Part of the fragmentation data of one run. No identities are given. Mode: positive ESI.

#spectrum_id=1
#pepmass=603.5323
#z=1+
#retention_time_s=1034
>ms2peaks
- {603.525, 100}
- {547.559, 9}
- {529.497, 24}
- {341.276, 9}
- {319.235, 80}
- {301.226, 8}
- {267.204, 39}
- {263.199, 77}
- {249.191, 14}
- {245.175, 19}
- {189.111, 8}
- {177.090, 9}
- {175.084, 14}
- {163.110, 13}
- {161.097, 12}
- {149.064, 13}
- {137.056, 9}
- {135.064, 11}

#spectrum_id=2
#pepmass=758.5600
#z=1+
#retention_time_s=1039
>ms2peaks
- {758.568, 5}
- {186.078, 9}
- {185.077, 25}
- {184.073, 100}

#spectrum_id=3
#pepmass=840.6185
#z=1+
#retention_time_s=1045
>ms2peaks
- {804.681, 6}
- {782.651, 100}
- {781.685, 10}
- {780.380, 4}
- {657.448, 6}
- {655.577, 12}
- {627.638, 5}

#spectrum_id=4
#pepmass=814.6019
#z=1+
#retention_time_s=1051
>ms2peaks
- {756.561, 33}
- {673.682, 10}
- {629.547, 100}
- {628.610, 17}
- {627.539, 12}

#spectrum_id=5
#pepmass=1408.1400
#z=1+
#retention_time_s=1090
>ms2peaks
- {888.601, 19}
- {887.654, 71}
- {886.690, 51}
- {705.566, 18}
- {704.610, 100}
- {703.692, 89}

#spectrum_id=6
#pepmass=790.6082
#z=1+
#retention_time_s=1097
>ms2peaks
- {732.551, 100}
- {649.473, 27}
- {184.008, 23}

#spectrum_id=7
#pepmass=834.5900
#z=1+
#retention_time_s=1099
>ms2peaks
- {747.559, 6}
- {649.585, 13}
- {186.057, 9}
- {185.068, 22}
- {184.053, 100}

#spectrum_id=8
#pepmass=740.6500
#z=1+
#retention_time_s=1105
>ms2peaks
- {722.676, 11}
- {710.859, 5}
- {186.130, 5}
- {185.070, 19}
- {184.060, 100}

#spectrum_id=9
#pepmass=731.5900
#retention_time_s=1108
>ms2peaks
- {186.078, 10}
- {185.077, 28}
- {184.073, 100}

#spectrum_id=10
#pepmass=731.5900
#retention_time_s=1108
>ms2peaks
- {713.589, 19}
- {186.025, 12}
- {185.009, 32}
- {184.030, 100}

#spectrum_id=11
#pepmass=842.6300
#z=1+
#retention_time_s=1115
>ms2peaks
- {805.597, 23}
- {804.574, 100}
- {784.617, 84}
- {783.673, 21}
- {657.586, 4}
- {184.093, 5}

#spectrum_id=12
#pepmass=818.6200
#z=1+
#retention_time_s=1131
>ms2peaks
- {781.705, 8}
- {780.630, 31}
- {760.762, 68}
- {759.663, 12}
- {677.714, 6}
- {184.056, 100}

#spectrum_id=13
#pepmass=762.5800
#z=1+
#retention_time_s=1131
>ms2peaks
- {187.081, 8}
- {186.078, 43}
- {185.077, 42}
- {184.073, 100}

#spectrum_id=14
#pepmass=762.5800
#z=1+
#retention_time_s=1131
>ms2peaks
- {187.045, 12}
- {186.053, 54}
- {185.054, 58}
- {184.070, 100}

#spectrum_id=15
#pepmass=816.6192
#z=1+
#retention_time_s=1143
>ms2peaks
- {799.600, 44}
- {798.826, 7}
- {758.539, 100}
- {757.560, 12}
- {688.107, 10}
- {675.690, 100}
- {675.072, 42}
- {631.658, 31}
- {550.294, 13}
- {547.397, 4}
- {526.279, 6}
- {506.462, 5}
- {505.388, 11}
- {504.364, 10}
- {503.328, 9}
- {502.363, 6}
- {183.990, 82}

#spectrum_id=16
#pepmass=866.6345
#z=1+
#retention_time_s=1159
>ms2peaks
- {808.701, 100}
- {807.589, 5}
- {806.671, 24}
- {681.654, 14}
- {610.399, 7}
- {528.354, 19}
- {478.409, 6}

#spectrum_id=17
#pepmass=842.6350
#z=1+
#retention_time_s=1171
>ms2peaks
- {784.615, 100}
- {783.563, 22}
- {657.747, 5}
- {184.033, 11}

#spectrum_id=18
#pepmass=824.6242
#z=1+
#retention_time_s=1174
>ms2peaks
- {807.648, 6}
- {806.774, 5}
- {794.816, 5}
- {766.604, 76}
- {765.532, 100}
- {764.571, 10}
- {682.862, 5}
- {641.588, 8}
- {492.417, 4}
- {186.098, 5}
- {185.040, 15}
- {184.039, 49}

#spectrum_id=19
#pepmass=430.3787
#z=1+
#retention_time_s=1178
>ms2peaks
- {430.381, 100}
- {205.123, 6}
- {165.091, 27}
- {164.083, 18}

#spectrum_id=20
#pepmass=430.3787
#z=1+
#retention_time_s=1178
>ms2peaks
- {430.385, 100}
- {412.366, 2}
- {411.405, 2}
- {401.422, 3}
- {387.291, 9}
- {219.203, 2}
- {205.071, 28}
- {191.160, 2}
- {166.006, 4}
- {165.056, 37}
- {164.036, 27}
- {163.118, 3}
- {136.048, 3}

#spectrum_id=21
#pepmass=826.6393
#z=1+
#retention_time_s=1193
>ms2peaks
- {809.563, 5}
- {808.730, 10}
- {806.796, 5}
- {796.846, 5}
- {794.808, 6}
- {783.595, 5}
- {768.646, 100}
- {767.512, 67}
- {739.612, 7}
- {685.613, 5}
- {648.386, 4}
- {643.495, 7}
- {641.685, 15}
- {627.593, 19}
- {462.326, 7}
- {184.062, 21}

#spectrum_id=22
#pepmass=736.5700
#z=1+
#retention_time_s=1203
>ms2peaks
- {186.078, 10}
- {185.077, 25}
- {184.073, 100}

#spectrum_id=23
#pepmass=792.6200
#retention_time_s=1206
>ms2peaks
- {734.632, 100}
- {733.633, 31}
- {732.528, 10}
- {651.704, 10}
- {607.625, 7}
- {184.026, 24}

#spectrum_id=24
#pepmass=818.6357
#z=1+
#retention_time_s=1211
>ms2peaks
- {760.655, 100}
- {759.599, 15}
- {184.090, 19}

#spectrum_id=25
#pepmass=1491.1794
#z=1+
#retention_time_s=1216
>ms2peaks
- {943.618, 100}
- {774.635, 8}
- {760.615, 79}
- {731.591, 54}

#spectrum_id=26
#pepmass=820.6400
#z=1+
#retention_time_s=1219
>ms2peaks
- {782.588, 18}
- {762.659, 8}
- {761.518, 55}
- {637.581, 10}
- {184.014, 100}

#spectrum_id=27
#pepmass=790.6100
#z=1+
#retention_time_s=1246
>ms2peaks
- {187.081, 7}
- {186.078, 36}
- {185.077, 40}
- {184.073, 100}

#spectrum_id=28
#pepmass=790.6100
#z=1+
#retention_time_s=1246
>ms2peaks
- {187.028, 7}
- {186.054, 33}
- {185.044, 42}
- {184.042, 100}

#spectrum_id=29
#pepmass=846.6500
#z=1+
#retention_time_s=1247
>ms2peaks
- {809.790, 21}
- {808.649, 100}
- {788.735, 58}
- {787.634, 12}
- {749.597, 4}
- {184.081, 60}

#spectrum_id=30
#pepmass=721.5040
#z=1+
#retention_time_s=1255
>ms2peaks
- {671.452, 7}
- {631.171, 7}
- {607.391, 12}
- {592.295, 6}
- {551.329, 26}
- {348.791, 5}
- {281.303, 23}
- {280.300, 30}
- {252.087, 5}
- {247.206, 8}
- {194.839, 6}
- {185.077, 15}
- {184.073, 100}
- {146.983, 10}

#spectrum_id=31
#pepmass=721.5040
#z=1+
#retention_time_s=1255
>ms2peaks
- {719.890, 7}
- {705.641, 20}
- {704.731, 6}
- {703.605, 7}
- {678.878, 5}
- {663.545, 75}
- {607.584, 9}
- {598.717, 24}
- {597.597, 30}
- {596.718, 26}
- {580.676, 29}
- {579.653, 7}
- {566.337, 6}
- {482.552, 6}
- {434.360, 5}
- {282.352, 6}
- {185.129, 8}
- {184.135, 100}

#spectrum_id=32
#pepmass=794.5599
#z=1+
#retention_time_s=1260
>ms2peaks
- {654.555, 14}
- {653.551, 51}
- {184.073, 100}
- {95.085, 4}

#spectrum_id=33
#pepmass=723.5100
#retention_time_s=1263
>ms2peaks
- {706.529, 16}
- {705.565, 29}
- {664.517, 14}
- {663.588, 5}
- {625.596, 100}
- {603.683, 10}
- {599.563, 73}
- {598.612, 20}
- {576.682, 5}
- {186.083, 7}
- {184.189, 10}

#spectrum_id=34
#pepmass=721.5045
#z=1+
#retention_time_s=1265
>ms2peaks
- {186.078, 15}
- {185.077, 30}
- {184.073, 100}

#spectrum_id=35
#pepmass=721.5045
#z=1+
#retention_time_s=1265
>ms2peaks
- {597.504, 5}
- {480.406, 4}
- {479.411, 4}
- {186.079, 14}
- {185.095, 29}
- {184.089, 100}

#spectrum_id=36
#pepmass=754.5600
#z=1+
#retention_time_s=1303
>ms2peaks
- {736.607, 48}
- {735.603, 16}
- {695.602, 4}
- {394.283, 55}
- {393.296, 100}
- {392.295, 67}
- {363.265, 18}
- {362.287, 28}
- {361.274, 18}
- {295.316, 4}

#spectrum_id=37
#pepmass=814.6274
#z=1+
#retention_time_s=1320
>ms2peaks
- {796.637, 4}
- {795.667, 17}
- {754.557, 6}
- {186.018, 9}
- {185.007, 22}
- {184.065, 100}

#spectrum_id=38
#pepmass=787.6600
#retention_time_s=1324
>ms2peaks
- {769.766, 15}
- {768.696, 4}
- {186.118, 7}
- {185.079, 28}
- {184.106, 100}

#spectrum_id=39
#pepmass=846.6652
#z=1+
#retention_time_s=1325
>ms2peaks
- {787.560, 20}
- {759.995, 5}
- {724.705, 4}
- {710.820, 5}
- {663.563, 12}
- {596.085, 5}
- {551.856, 5}
- {184.073, 100}
- {168.122, 4}
- {146.982, 8}
- {101.965, 5}

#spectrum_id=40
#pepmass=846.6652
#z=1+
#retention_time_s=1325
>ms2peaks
- {817.202, 7}
- {816.377, 38}
- {807.780, 6}
- {788.703, 100}
- {787.639, 82}
- {663.780, 6}
- {661.625, 8}
- {184.040, 7}

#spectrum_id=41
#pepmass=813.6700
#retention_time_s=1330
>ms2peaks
- {795.692, 8}
- {794.719, 14}
- {185.012, 19}
- {184.037, 100}

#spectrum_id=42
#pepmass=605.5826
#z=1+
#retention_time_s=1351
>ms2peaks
- {588.576, 100}
- {570.623, 98}
- {569.827, 8}
- {346.383, 72}
- {300.282, 4}
- {299.278, 80}

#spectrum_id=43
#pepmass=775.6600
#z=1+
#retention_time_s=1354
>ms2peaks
- {757.708, 7}
- {756.701, 14}
- {185.038, 19}
- {184.073, 100}

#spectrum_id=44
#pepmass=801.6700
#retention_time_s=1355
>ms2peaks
- {783.731, 12}
- {782.719, 10}
- {186.090, 5}
- {185.033, 23}
- {184.066, 100}

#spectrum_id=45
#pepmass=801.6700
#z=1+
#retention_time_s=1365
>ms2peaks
- {783.653, 6}
- {782.645, 15}
- {184.987, 17}
- {184.028, 100}

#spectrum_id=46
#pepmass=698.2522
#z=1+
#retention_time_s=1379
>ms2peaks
- {369.122, 15}
- {355.070, 10}
- {299.062, 28}
- {295.103, 35}
- {281.051, 41}
- {239.095, 30}
- {225.043, 59}
- {221.085, 100}
- {207.032, 20}
- {167.056, 6}
- {149.045, 47}
- {147.066, 13}

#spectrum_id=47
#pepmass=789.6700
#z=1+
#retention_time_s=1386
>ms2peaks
- {771.670, 7}
- {770.695, 14}
- {185.017, 19}
- {184.061, 100}

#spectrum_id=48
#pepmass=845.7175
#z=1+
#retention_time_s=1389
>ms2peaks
- {845.714, 20}
- {836.798, 13}
- {836.101, 33}
- {828.858, 19}
- {827.731, 95}
- {827.124, 13}
- {816.304, 40}
- {809.760, 12}
- {786.491, 40}
- {683.542, 23}
- {662.503, 31}
- {660.638, 17}
- {607.418, 100}
- {606.432, 17}
- {548.437, 13}
- {479.108, 14}
- {460.417, 14}
- {184.088, 71}

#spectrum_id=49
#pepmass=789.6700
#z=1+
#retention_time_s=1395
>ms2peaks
- {771.659, 10}
- {770.656, 14}
- {185.005, 21}
- {184.012, 100}

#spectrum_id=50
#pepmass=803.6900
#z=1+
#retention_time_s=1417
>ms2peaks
- {785.693, 7}
- {784.717, 15}
- {184.974, 19}
- {184.053, 100}

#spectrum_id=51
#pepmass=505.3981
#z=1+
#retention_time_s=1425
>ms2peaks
- {497.019, 100}
- {496.167, 4}
- {488.398, 5}
- {487.492, 10}

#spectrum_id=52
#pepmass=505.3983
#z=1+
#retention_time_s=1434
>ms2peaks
- {497.466, 33}
- {496.840, 100}
- {488.380, 8}
- {487.513, 7}
- {447.212, 4}

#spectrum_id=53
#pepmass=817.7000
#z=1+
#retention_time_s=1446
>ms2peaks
- {799.689, 18}
- {798.697, 9}
- {186.016, 7}
- {185.011, 24}
- {184.033, 100}

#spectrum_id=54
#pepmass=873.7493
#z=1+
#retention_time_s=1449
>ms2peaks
- {856.743, 19}
- {855.762, 100}
- {844.718, 11}
- {838.745, 32}
- {837.889, 52}
- {815.773, 80}
- {814.791, 36}
- {786.628, 14}
- {734.011, 10}
- {711.748, 10}
- {705.323, 12}
- {691.697, 22}
- {690.757, 54}
- {690.019, 21}
- {635.486, 86}
- {634.591, 30}
- {633.492, 14}
- {526.498, 14}

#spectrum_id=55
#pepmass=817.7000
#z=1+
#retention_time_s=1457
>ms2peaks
- {817.694, 9}
- {799.796, 20}
- {186.068, 10}
- {185.071, 25}
- {184.071, 100}

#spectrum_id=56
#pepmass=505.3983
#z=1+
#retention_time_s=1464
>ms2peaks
- {497.489, 34}
- {496.836, 100}
- {488.536, 7}
- {487.566, 12}
- {447.281, 13}
- {392.871, 4}

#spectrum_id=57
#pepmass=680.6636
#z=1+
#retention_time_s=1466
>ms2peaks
- {672.001, 7}
- {663.639, 33}
- {662.706, 100}
- {644.774, 13}
- {624.458, 13}
- {622.682, 69}
- {621.878, 6}
- {620.417, 7}
- {613.135, 7}
- {604.573, 38}
- {568.413, 5}
- {548.538, 4}
- {436.482, 5}
- {178.187, 6}

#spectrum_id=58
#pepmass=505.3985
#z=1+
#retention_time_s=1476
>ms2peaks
- {497.518, 30}
- {496.861, 100}
- {488.566, 5}
- {487.583, 16}
- {447.209, 4}

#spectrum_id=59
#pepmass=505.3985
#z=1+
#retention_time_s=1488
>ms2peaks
- {497.493, 27}
- {496.854, 100}
- {487.580, 12}
- {447.276, 5}
- {329.290, 5}

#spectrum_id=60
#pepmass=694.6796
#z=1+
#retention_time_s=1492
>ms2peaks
- {694.675, 51}
- {677.658, 30}
- {676.678, 100}
- {664.190, 7}
- {659.684, 18}
- {658.874, 6}
- {637.522, 5}
- {636.732, 53}
- {635.930, 8}
- {634.886, 12}
- {618.634, 34}
- {609.640, 7}
- {596.595, 5}
- {458.355, 5}
- {358.175, 5}
- {339.364, 14}
- {311.296, 6}
- {264.186, 6}

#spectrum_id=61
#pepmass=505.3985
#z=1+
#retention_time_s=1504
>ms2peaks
- {496.931, 100}
- {487.491, 7}
- {447.212, 5}

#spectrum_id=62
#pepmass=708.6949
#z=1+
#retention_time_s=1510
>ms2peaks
- {708.686, 12}
- {690.983, 6}
- {652.707, 5}
- {650.669, 100}
- {632.681, 75}

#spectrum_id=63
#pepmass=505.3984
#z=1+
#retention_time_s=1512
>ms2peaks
- {496.947, 100}
- {487.462, 9}
- {447.195, 4}

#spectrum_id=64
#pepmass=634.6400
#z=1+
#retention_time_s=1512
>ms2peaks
- {634.646, 11}
- {616.636, 13}
- {368.389, 6}
- {284.285, 6}
- {283.283, 25}
- {282.279, 19}
- {266.275, 28}
- {265.272, 100}
- {264.269, 76}
- {253.272, 12}
- {252.269, 10}

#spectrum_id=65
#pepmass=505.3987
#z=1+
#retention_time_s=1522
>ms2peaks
- {497.053, 100}
- {487.541, 5}
- {447.267, 10}

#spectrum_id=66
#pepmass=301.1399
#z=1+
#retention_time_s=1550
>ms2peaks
- {301.136, 100}
- {284.313, 19}
- {283.221, 68}
- {282.233, 6}
- {258.867, 10}
- {255.287, 11}
- {245.137, 34}
- {243.156, 10}
- {242.115, 10}
- {241.116, 9}
- {240.216, 34}
- {231.269, 13}
- {229.272, 5}
- {227.137, 4}
- {219.034, 12}
- {211.182, 5}
- {148.155, 5}
- {81.035, 6}

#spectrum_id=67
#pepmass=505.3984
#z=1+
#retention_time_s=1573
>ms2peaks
- {496.933, 100}
- {487.463, 12}
- {421.215, 6}

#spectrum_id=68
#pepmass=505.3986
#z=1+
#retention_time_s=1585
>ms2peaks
- {497.541, 52}
- {496.912, 100}
- {488.475, 6}
- {487.528, 11}
- {486.827, 4}

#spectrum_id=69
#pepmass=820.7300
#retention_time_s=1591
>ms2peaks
- {803.696, 100}
- {785.699, 16}
- {603.516, 31}
- {602.541, 19}
- {577.497, 20}
- {576.528, 15}
- {575.519, 52}
- {574.524, 36}
- {573.540, 10}
- {549.473, 36}
- {548.503, 30}
- {547.490, 41}
- {546.504, 28}
- {545.481, 8}
- {523.448, 74}
- {522.476, 75}
- {521.496, 42}
- {520.483, 19}

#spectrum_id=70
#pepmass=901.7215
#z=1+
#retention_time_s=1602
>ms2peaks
- {883.814, 5}
- {623.518, 42}
- {622.559, 4}
- {621.536, 100}
- {619.554, 37}
- {601.563, 5}
- {599.570, 7}

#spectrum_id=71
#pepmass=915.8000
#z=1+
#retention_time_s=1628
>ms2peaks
- {898.791, 28}
- {897.576, 34}
- {855.830, 24}
- {673.743, 40}
- {659.688, 25}
- {647.605, 67}
- {645.583, 52}
- {637.616, 16}
- {636.558, 27}
- {635.664, 57}
- {634.562, 21}
- {633.504, 79}
- {623.569, 55}
- {612.592, 16}
- {611.628, 100}
- {585.521, 19}
- {575.702, 24}
- {469.451, 17}

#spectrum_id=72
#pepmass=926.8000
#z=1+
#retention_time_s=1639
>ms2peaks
- {909.628, 55}
- {908.858, 100}
- {653.499, 14}
- {652.556, 40}
- {651.611, 14}
- {628.544, 9}
- {627.543, 17}
- {626.575, 38}
- {625.658, 16}
- {605.531, 10}
- {604.574, 34}
- {603.635, 19}
- {602.640, 11}
- {579.558, 9}
- {578.585, 31}
- {577.669, 17}
- {576.799, 14}
- {575.817, 8}

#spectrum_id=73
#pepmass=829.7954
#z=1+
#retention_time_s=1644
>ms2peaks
- {570.547, 100}
- {523.472, 39}
- {272.296, 8}
- {225.221, 9}

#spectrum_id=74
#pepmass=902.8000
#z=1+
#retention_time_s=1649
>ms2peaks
- {885.750, 34}
- {884.852, 42}
- {867.762, 4}
- {866.785, 5}
- {605.456, 16}
- {604.479, 40}
- {603.548, 50}
- {602.672, 100}
- {601.755, 40}

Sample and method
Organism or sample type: Homo sapiens
Instrument: LTQ Velos ETD
Clinical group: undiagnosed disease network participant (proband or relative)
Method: LC-MS/MS lipidomics positive mode
Material: blood plasma
Project: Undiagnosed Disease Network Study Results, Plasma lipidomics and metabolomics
